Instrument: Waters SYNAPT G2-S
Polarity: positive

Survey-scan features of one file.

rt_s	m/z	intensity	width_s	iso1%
838	763.4539	7.7e3	34	-
838	803.8929	7.2e3	42	-
838	800.4286	7.1e3	25	60
838	841.1978	6.9e3	68	-
838	805.8002	5.8e3	39	-
838	801.1889	5.7e3	34	108
838	800.3421	5.4e3	39	-
838	841.6522	5.1e3	35	-
838	840.1205	4.6e3	26	-
838	803.9952	4.6e3	34	-
838	838.0252	4.3e3	47	-
838	805.3351	4.2e3	39	-
843	770.4236	8.3e3	26	-
843	809.0397	7.8e3	30	-
843	770.2755	6.5e3	34	-
843	808.6797	5.8e3	39	-
843	807.9456	4.9e3	60	-
847	808.8539	8.7e3	60	-
847	770.3739	7.9e3	46	-
847	809.8457	6.4e3	51	-
847	810.5975	5.5e3	47	-
847	810.8494	5.4e3	47	-
847	810.5351	4.9e3	34	109
847	839.3913	4.8e3	38	-
852	808.6372	5.0e3	46	-
852	807.8990	4.1e3	26	-
852	849.7699	3.3e3	68	-
856	763.3703	5.7e3	42	-
856	819.4110	4.5e3	51	-
861	834.2370	5.5e3	63	-
861	849.6048	3.5e3	51	-
864	763.5558	3.5e3	30	-
864	847.1467	2.7e3	26	-
868	815.8005	4.8e3	21	-
868	841.1058	4.7e3	38	-
868	841.8392	2.8e3	38	-
868	832.0058	2.6e3	38	-
873	764.9521	4.5e3	42	-
873	848.5085	3.6e3	38	-
873	503.3171	3.3e3	60	-
873	830.0575	2.9e3	38	-
873	763.5773	2.9e3	46	-
873	832.0861	2.7e3	21	-
877	814.4167	5.4e3	60	-
877	824.4263	2.8e3	42	-
882	845.9537	4.8e3	37	-
882	786.3921	3.0e3	21	-
882	816.4166	2.8e3	22	-
885	792.5699	7.2e3	30	-
885	679.3523	6.9e3	21	-
885	791.7411	5.6e3	30	199
885	803.3996	5.5e3	21	-
885	814.3191	3.5e3	35	-
885	824.7430	3.5e3	33	-
890	613.1568	9.1e3	30	26
890	827.4134	5.2e3	42	-
890	822.4249	4.1e3	30	-
890	825.7911	3.9e3	38	-
890	818.1371	3.9e3	33	-
890	788.1597	3.8e3	35	-
890	819.0395	3.7e3	35	-
890	761.7378	3.3e3	38	150
890	805.4074	3.2e3	52	-
894	803.7091	5.7e3	25	-
894	829.2430	3.8e3	30	-
894	830.2256	3.7e3	25	-
894	761.5665	3.7e3	30	135
894	834.4253	3.3e3	33	-
894	825.0423	3.2e3	33	-
894	845.8645	3.1e3	43	-
894	768.9632	3.0e3	47	-
894	781.3949	2.7e3	21	-
898	839.6464	5.1e3	38	-
898	846.2595	4.1e3	25	-
898	819.2320	3.8e3	43	-
898	785.4274	3.8e3	30	-
898	774.3885	3.1e3	30	-
903	770.3943	6.8e3	21	44
903	761.7262	4.7e3	35	106
903	830.4402	3.5e3	21	-
903	830.8016	2.6e3	26	112
903	814.1338	2.6e3	26	-
903	689.2043	2.2e3	26	-
906	761.9001	5.4e3	26	94
906	821.4285	3.6e3	33	-
911	771.2213	2.6e3	42	-
911	118.0866	2.3e3	26	-
915	807.2142	6.5e3	21	-
915	412.2466	2.2e3	16	-
915	764.2145	1.4e3	29	-
920	246.1810	8.1e3	29	-
920	747.1912	6.3e3	21	-
920	829.4314	4.7e3	29	-
920	829.4140	3.5e3	45	-
920	476.2752	3.2e3	26	-
920	297.1437	2.7e3	29	-
920	543.1318	2.5e3	21	-
920	484.7532	1.8e3	17	-
924	116.0710	7.7e3	34	-
924	347.1207	6.2e3	24	-
924	133.0976	4.8e3	26	-
924	291.1547	2.4e3	16	-
924	380.0942	2.0e3	16	-
924	381.0794	1.9e3	16	-
924	296.1693	1.2e3	24	-
924	308.2179	1.1e3	24	-
927	309.1650	4.6e3	26	-
927	616.2986	3.1e3	24	73
927	225.1236	3.0e3	26	-
927	273.1442	2.1e3	29	-
927	128.0715	1.1e3	21	-
927	445.2636	1.0e3	165	-
932	624.2860	4.3e3	17	68
932	328.2086	3.2e3	21	-
932	221.1142	1.2e3	41	-
936	426.1554	4.5e3	22	-
936	763.2196	2.4e3	41	-
936	799.6155	2.3e3	17	47
936	773.6015	1.8e3	12	-
936	345.0985	1.2e3	22	-
936	786.5935	1.1e3	33	-
936	267.9992	1.0e3	61	-
936	309.2165	9.6e2	37	-
936	383.0560	6.9e2	22	-
941	357.0673	4.5e3	66	-
941	787.6131	4.3e3	20	42
941	761.5982	2.8e3	29	-
941	839.6565	2.6e3	29	-
941	825.6300	1.6e3	17	55
941	324.9863	1.5e3	61	-
944	827.6500	7.5e3	24	52
944	801.6331	7.1e3	24	51
944	813.6332	6.8e3	24	48
944	839.6492	4.3e3	32	-
944	158.1291	3.7e3	58	-
944	787.6249	3.1e3	24	-
944	806.7189	2.5e3	29	75
944	792.7032	2.3e3	20	-
944	787.6048	2.0e3	73	-
944	268.9777	1.8e3	58	-
944	781.7060	1.6e3	20	-
944	780.6945	1.5e3	32	-
944	766.6858	1.5e3	24	51
944	409.2810	1.4e3	190	-
944	754.6926	1.2e3	37	-
944	799.6815	1.2e3	32	-
944	209.0112	1.1e3	75	-
944	577.1244	1.1e3	170	-
944	825.6869	9.7e2	16	-
944	413.2656	7.9e2	78	-
944	241.1059	6.3e2	41	-
949	820.7342	7.4e3	24	48
949	794.7192	6.5e3	24	51
949	207.0325	4.2e3	107	-
949	775.6189	3.8e3	20	54
949	266.9989	3.6e3	87	-
949	776.6150	1.9e3	25	-
949	768.7151	1.6e3	29	-
949	400.9838	1.6e3	99	-
949	814.6509	1.5e3	20	-
949	158.0930	1.4e3	46	-
949	832.7414	1.2e3	20	72
949	489.0523	1.2e3	54	-
949	495.4394	1.2e3	70	-
949	664.4632	1.1e3	32	-
949	773.6536	1.0e3	20	-
949	297.0462	8.9e2	119	-
949	291.9947	7.7e2	54	-
949	825.6399	6.8e2	58	-
949	259.2811	5.0e2	20	-
953	341.0172	8.3e3	156	35
953	834.7505	5.0e3	29	37
953	768.7037	3.7e3	25	54
953	790.6341	3.1e3	29	43
953	846.7473	3.0e3	29	41
953	431.0856	2.8e3	54	-
953	835.7507	2.7e3	20	-
953	783.7169	2.6e3	17	-
953	816.6661	2.6e3	41	-
953	221.0844	2.5e3	206	-
953	847.7611	2.1e3	29	-
953	509.4557	2.0e3	29	41
953	780.7072	1.9e3	34	-
953	797.7485	1.8e3	41	-
953	416.0359	1.8e3	211	-
953	417.0340	1.5e3	61	-
953	840.6422	1.4e3	34	-
953	799.6693	1.4e3	16	-
953	805.6676	1.3e3	16	-
953	787.6714	1.2e3	25	-
953	599.4970	1.2e3	32	-
953	790.6175	1.0e3	51	-
953	547.4729	9.8e2	54	-
953	733.5468	7.3e2	36	-
953	832.7283	7.2e2	54	-
953	818.7319	6.9e2	29	-
953	468.3841	6.8e2	25	-
953	209.9148	6.6e2	49	-
953	840.7011	4.3e2	17	-
956	808.7348	6.6e3	25	49
